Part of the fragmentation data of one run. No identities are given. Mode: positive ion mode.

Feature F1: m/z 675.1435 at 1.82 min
1. 253.0269/23
2. 271.0376/59
3. 297.0168/36
4. 315.0274/100
5. 353.0432/28
6. 379.0228/24
7. 381.0377/30
8. 397.0327/30
9. 518.1301/35
10. 519.1336/21

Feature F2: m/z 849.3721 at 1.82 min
1. 215.1029/35
2. 229.1548/100
3. 233.1133/21
4. 469.1931/12
5. 531.1729/11
6. 549.1828/19
7. 567.1936/39
8. 585.2043/32
9. 603.2151/28
10. 621.2256/12

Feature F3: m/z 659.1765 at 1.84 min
1. 313.0710/14
2. 383.0757/16
3. 409.1395/26
4. 427.0749/100
5. 428.0768/13
6. 525.1511/42
7. 543.1625/19
8. 623.1534/13
9. 641.1623/48
10. 659.1760/51

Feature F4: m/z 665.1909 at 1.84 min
1. 215.1029/29
2. 233.1134/15
3. 391.0722/13
4. 506.1356/14
5. 549.1831/20
6. 567.1934/31
7. 585.2044/21
8. 603.2137/14
9. 619.1369/26
10. 665.1892/100

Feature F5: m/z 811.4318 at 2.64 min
1. 366.1777/4
2. 383.2045/2
3. 663.3107/1
4. 694.3516/2
5. 712.3624/13
6. 713.3661/3
7. 783.4370/3
8. 784.4407/1
9. 794.4027/2
10. 811.4310/100

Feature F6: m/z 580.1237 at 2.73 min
1. 241.0428/10
2. 350.0595/18
3. 362.0597/24
4. 364.0753/53
5. 380.0705/30
6. 392.0703/22
7. 410.0807/100
8. 411.0842/18
9. 428.0912/16
10. 446.1024/16

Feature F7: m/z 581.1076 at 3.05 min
1. 258.0221/19
2. 304.0275/8
3. 351.0436/4
4. 383.0697/6
5. 393.0541/10
6. 401.0805/6
7. 411.0647/100
8. 412.0679/15
9. 429.0754/8

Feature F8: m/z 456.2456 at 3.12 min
1. 134.0813/5
2. 182.1541/7
3. 232.0929/5
4. 258.0723/11
5. 275.0988/100
6. 276.1027/6
7. 277.1144/54

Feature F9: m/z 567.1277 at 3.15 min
1. 244.0427/76
2. 245.0460/7
3. 355.0748/12
4. 367.0747/100
5. 368.0778/16
6. 397.0852/5
7. 433.1062/6

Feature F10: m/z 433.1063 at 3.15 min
1. 218.0272/5
2. 244.0428/100
3. 245.0461/9
4. 355.0750/10
5. 367.0749/69
6. 368.0782/12

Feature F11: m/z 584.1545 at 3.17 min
1. 244.0429/48
2. 355.0749/13
3. 367.0750/100
4. 368.0782/15
5. 397.0856/14
6. 433.1066/18

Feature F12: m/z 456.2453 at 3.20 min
1. 134.0812/5
2. 182.1540/8
3. 232.0929/5
4. 258.0723/11
5. 275.0987/100
6. 276.1026/6
7. 277.1144/55

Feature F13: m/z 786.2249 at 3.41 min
1. 304.0344/18
2. 308.0456/25
3. 354.0511/18
4. 355.0585/25
5. 370.0459/100
6. 383.1260/16
7. 388.0566/61
8. 442.0304/20
9. 460.0405/28
10. 630.2201/29

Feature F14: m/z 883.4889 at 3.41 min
1. 271.1401/8
2. 295.1403/9
3. 313.1507/26
4. 324.1919/17
5. 411.2234/9
6. 426.2346/14
7. 582.2885/100
8. 583.2914/23
9. 635.3498/7
10. 636.3354/11

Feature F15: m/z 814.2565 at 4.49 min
1. 304.0356/24
2. 308.0455/27
3. 311.0691/18
4. 354.0513/26
5. 355.0591/25
6. 370.0461/100
7. 388.0567/67
8. 442.0304/20
9. 460.0415/25
10. 658.2513/41

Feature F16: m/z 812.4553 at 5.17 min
1. 120.0808/85
2. 233.1650/25
3. 249.1236/23
4. 261.1599/39
5. 267.1492/24
6. 295.1442/46
7. 332.1606/100
8. 332.1959/27
9. 396.1919/29
10. 408.2284/31

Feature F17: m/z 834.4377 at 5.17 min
1. 650.3157/1
2. 675.3499/2
3. 677.3261/4
4. 703.3437/2
5. 721.3539/19
6. 722.3569/5
7. 746.3756/1
8. 790.4109/9
9. 791.4151/3
10. 834.4374/100

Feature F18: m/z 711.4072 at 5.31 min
1. 120.0808/37
2. 185.1286/15
3. 221.1286/41
4. 233.1650/20
5. 249.1236/100
6. 261.1599/28
7. 295.1443/12
8. 332.1971/15
9. 351.1705/14
10. 396.1921/72

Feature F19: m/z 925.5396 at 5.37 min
1. 120.0808/100
2. 233.1650/58
3. 249.1235/73
4. 261.1600/93
5. 295.1443/95
6. 332.1609/60
7. 332.1968/68
8. 378.1815/65
9. 396.1920/86
10. 408.2284/76

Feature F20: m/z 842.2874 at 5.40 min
1. 304.0353/19
2. 308.0456/27
3. 311.0691/15
4. 354.0514/22
5. 355.0588/24
6. 370.0460/100
7. 388.0566/56
8. 442.0306/16
9. 460.0415/24
10. 686.2824/33

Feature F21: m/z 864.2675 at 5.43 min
1. 265.0795/13
2. 337.0095/25
3. 377.0411/34
4. 389.2415/37
5. 392.0280/16
6. 395.0515/15
7. 405.2363/52
8. 407.2520/100
9. 461.1710/49
10. 864.2704/95

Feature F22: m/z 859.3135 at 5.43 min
1. 308.0456/37
2. 314.0197/15
3. 354.0517/31
4. 355.0588/31
5. 370.0462/100
6. 388.0568/60
7. 442.0315/20
8. 460.0414/52
9. 686.2825/37
10. 842.2873/15

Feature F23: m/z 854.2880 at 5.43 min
1. 253.0270/17
2. 304.0355/20
3. 308.0457/36
4. 354.0518/24
5. 355.0588/31
6. 370.0460/100
7. 388.0566/72
8. 460.0417/21
9. 467.1849/26
10. 698.2819/28

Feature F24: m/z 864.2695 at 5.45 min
1. 265.0798/16
2. 337.0090/23
3. 377.0410/22
4. 389.2415/42
5. 395.0511/19
6. 405.2367/51
7. 407.2520/100
8. 410.0390/16
9. 461.1713/57
10. 864.2701/91

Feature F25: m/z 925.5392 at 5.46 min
1. 120.0808/100
2. 249.1237/48
3. 261.1598/63
4. 295.1442/72
5. 332.1608/37
6. 332.1968/51
7. 378.1815/56
8. 396.1920/84
9. 408.2282/56
10. 491.2659/45

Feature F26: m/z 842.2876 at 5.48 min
1. 304.0353/18
2. 308.0456/28
3. 311.0693/16
4. 354.0511/22
5. 355.0587/21
6. 370.0460/100
7. 388.0566/61
8. 442.0308/15
9. 460.0413/24
10. 686.2824/33

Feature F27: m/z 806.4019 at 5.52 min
1. 100.0757/14
2. 197.0922/9
3. 198.0762/6
4. 215.1028/53
5. 252.2323/10
6. 365.2437/42
7. 366.2471/6
8. 383.2543/100
9. 384.2575/15

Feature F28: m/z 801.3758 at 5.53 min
1. 100.0757/17
2. 197.0921/8
3. 215.1028/61
4. 216.1062/4
5. 264.2328/13
6. 377.2438/39
7. 378.2461/4
8. 395.2544/100
9. 396.2577/14

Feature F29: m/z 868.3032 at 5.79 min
1. 304.0352/15
2. 308.0457/29
3. 354.0510/21
4. 355.0588/27
5. 370.0463/100
6. 388.0567/63
7. 460.0413/20
8. 465.2042/15
9. 481.2002/28
10. 712.2976/28

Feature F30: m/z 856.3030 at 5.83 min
1. 304.0354/19
2. 308.0456/29
3. 311.0692/17
4. 354.0514/23
5. 355.0588/24
6. 370.0461/100
7. 388.0566/57
8. 442.0306/17
9. 460.0413/28
10. 700.2980/30

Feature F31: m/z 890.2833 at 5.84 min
1. 265.0797/15
2. 293.0192/15
3. 337.0095/27
4. 377.0408/31
5. 415.2569/36
6. 431.2519/68
7. 433.2676/100
8. 449.2616/14
9. 487.1866/43
10. 890.2854/82

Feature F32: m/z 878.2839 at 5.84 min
1. 337.0089/23
2. 377.0406/24
3. 395.0520/14
4. 403.2570/35
5. 410.0385/19
6. 419.2519/50
7. 421.2674/100
8. 422.2702/11
9. 475.1866/49
10. 878.2859/83

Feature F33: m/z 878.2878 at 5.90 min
1. 337.0110/21
2. 377.0412/27
3. 392.0281/13
4. 395.0512/14
5. 403.2563/38
6. 419.2513/58
7. 421.2675/100
8. 422.2711/15
9. 475.1868/56
10. 878.2858/86

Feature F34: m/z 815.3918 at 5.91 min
1. 100.0757/14
2. 197.0921/9
3. 198.0761/4
4. 215.1028/68
5. 278.2480/10
6. 391.2593/35
7. 392.2626/5
8. 409.2699/100
9. 410.2733/16

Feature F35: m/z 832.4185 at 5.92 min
1. 100.0758/8
2. 197.0920/5
3. 215.1029/40
4. 278.2483/6
5. 391.2595/23
6. 409.2700/100
7. 410.2734/16

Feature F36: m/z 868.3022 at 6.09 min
1. 288.0407/18
2. 308.0460/35
3. 311.0694/23
4. 354.0508/29
5. 355.0582/31
6. 370.0461/100
7. 388.0568/92
8. 442.0303/20
9. 460.0403/28
10. 712.2980/31

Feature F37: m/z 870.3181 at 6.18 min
1. 304.0352/17
2. 308.0453/22
3. 311.0692/19
4. 354.0511/24
5. 355.0588/31
6. 370.0459/100
7. 388.0565/61
8. 442.0304/18
9. 460.0409/25
10. 714.3131/33

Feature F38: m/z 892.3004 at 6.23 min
1. 265.0802/16
2. 337.0095/25
3. 377.0406/22
4. 395.0514/14
5. 410.0388/17
6. 417.2724/41
7. 433.2674/51
8. 435.2831/100
9. 489.2023/50
10. 892.3011/76

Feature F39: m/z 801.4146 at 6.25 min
1. 100.0756/6
2. 181.0972/6
3. 182.0812/20
4. 199.1077/29
5. 215.1028/24
6. 280.2635/14
7. 393.2750/15
8. 395.2905/100
9. 396.2940/16
10. 411.2855/21

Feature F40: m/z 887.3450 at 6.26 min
1. 308.0455/35
2. 311.0693/15
3. 354.0513/33
4. 355.0587/33
5. 370.0460/100
6. 388.0566/67
7. 442.0308/19
8. 460.0413/55
9. 714.3137/34
10. 870.3201/15

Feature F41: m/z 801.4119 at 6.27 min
1. 100.0757/6
2. 181.0971/7
3. 182.0813/23
4. 199.1077/31
5. 215.1028/22
6. 280.2637/13
7. 393.2751/13
8. 395.2906/100
9. 396.2939/17
10. 411.2854/20

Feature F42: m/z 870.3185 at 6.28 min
1. 304.0352/21
2. 308.0454/29
3. 311.0689/17
4. 354.0509/22
5. 355.0585/26
6. 370.0458/100
7. 388.0564/67
8. 442.0305/17
9. 460.0410/26
10. 714.3134/31

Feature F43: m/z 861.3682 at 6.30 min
1. 215.1029/13
2. 277.0773/15
3. 361.0982/14
4. 391.0731/15
5. 393.2751/11
6. 411.2856/30
7. 451.0942/41
8. 455.2485/8
9. 473.2603/40
10. 861.3718/100

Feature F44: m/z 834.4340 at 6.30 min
1. 100.0757/15
2. 197.0921/10
3. 198.0761/7
4. 215.1028/55
5. 280.2637/10
6. 393.2751/43
7. 394.2787/7
8. 411.2856/100
9. 412.2888/16

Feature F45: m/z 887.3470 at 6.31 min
1. 308.0456/39
2. 311.0692/15
3. 354.0513/32
4. 355.0587/31
5. 370.0461/100
6. 388.0566/61
7. 442.0308/19
8. 460.0412/48
9. 714.3140/33
10. 870.3192/15

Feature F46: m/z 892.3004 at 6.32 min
1. 265.0798/19
2. 337.0097/23
3. 377.0416/21
4. 410.0376/15
5. 417.2726/35
6. 433.2679/52
7. 435.2834/100
8. 436.2867/14
9. 489.2030/48
10. 892.3017/88

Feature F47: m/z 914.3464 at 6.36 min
1. 253.0274/19
2. 304.0356/27
3. 308.0457/34
4. 311.0690/19
5. 354.0517/30
6. 355.0593/27
7. 370.0461/100
8. 388.0567/67
9. 411.0729/19
10. 460.0412/29

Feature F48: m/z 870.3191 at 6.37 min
1. 253.0273/17
2. 304.0354/21
3. 308.0457/32
4. 311.0693/18
5. 354.0510/24
6. 355.0587/33
7. 370.0461/100
8. 388.0567/73
9. 460.0415/25
10. 714.3137/36

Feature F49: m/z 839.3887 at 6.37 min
1. 255.0951/39
2. 411.2851/8
3. 429.1119/97
4. 430.1143/6
5. 433.2674/96
6. 434.2707/9
7. 451.2773/8
8. 607.2842/100
9. 608.2872/21
10. 839.3890/47

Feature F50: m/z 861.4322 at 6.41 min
1. 100.0758/12
2. 215.1029/48
3. 241.0822/14
4. 361.0512/27
5. 419.2908/32
6. 437.3014/100
7. 438.3048/15
8. 455.3119/43
9. 815.3195/28
10. 816.3221/10

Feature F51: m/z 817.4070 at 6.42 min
1. 100.0758/28
2. 197.0923/17
3. 198.0762/11
4. 215.1029/100
5. 280.2639/17
6. 295.2747/7
7. 393.2751/56
8. 394.2786/9
9. 411.2856/93
10. 412.2888/17

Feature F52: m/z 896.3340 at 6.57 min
1. 304.0354/22
2. 308.0456/31
3. 311.0694/22
4. 354.0516/23
5. 355.0594/27
6. 370.0461/100
7. 388.0567/66
8. 460.0419/29
9. 509.2321/25
10. 740.3298/29

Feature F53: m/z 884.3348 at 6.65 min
1. 304.0356/19
2. 308.0457/31
3. 311.0693/17
4. 354.0513/22
5. 355.0589/24
6. 370.0461/100
7. 388.0568/67
8. 442.0307/18
9. 460.0416/26
10. 728.3293/29

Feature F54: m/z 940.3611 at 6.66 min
1. 304.0350/23
2. 308.0455/29
3. 313.0481/21
4. 354.0516/30
5. 355.0583/23
6. 370.0459/100
7. 388.0567/66
8. 460.0415/31
9. 552.2490/23
10. 553.2565/23

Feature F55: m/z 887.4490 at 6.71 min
1. 100.0757/15
2. 215.1028/65
3. 241.0820/15
4. 332.2946/8
5. 370.0462/7
6. 445.3062/31
7. 446.3092/7
8. 463.3168/100
9. 464.3205/18
10. 481.3274/37

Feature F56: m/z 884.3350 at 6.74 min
1. 304.0354/21
2. 308.0456/29
3. 311.0694/21
4. 354.0511/24
5. 355.0585/28
6. 370.0460/100
7. 388.0564/72
8. 411.0724/22
9. 460.0413/26
10. 728.3292/33

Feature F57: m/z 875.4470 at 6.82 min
1. 100.0757/12
2. 215.1029/51
3. 241.0821/16
4. 320.2950/10
5. 361.0508/10
6. 433.3065/36
7. 451.3170/100
8. 452.3202/19
9. 469.3275/38
10. 829.3351/11

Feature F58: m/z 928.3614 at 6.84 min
1. 304.0353/25
2. 308.0456/30
3. 313.0483/19
4. 354.0512/25
5. 355.0587/30
6. 370.0460/100
7. 388.0567/73
8. 442.0307/19
9. 451.3173/19
10. 460.0414/26

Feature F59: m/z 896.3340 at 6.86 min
1. 304.0353/24
2. 308.0455/40
3. 311.0692/23
4. 355.0592/28
5. 370.0459/100
6. 388.0567/89
7. 411.0729/20
8. 460.0417/34
9. 665.3259/34
10. 740.3286/32

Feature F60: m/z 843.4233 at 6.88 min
1. 100.0757/19
2. 197.0920/17
3. 198.0760/9
4. 215.1028/64
5. 306.2793/15
6. 321.2906/11
7. 419.2906/61
8. 420.2938/9
9. 437.3013/100
10. 438.3049/16

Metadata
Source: Chryseobacterium sp. OV705
Instrument: Q Exactive
Run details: method: C18 reverse phase, positive mode, Q Exactive; strain: Chryseobacterium sp. OV705; medium: R2A; material: culture supernatant; extract: methanol-water (1:1)
Dataset: Populus trees 153 microbial isolates
Tags: Populus tree, Plant-microbiome
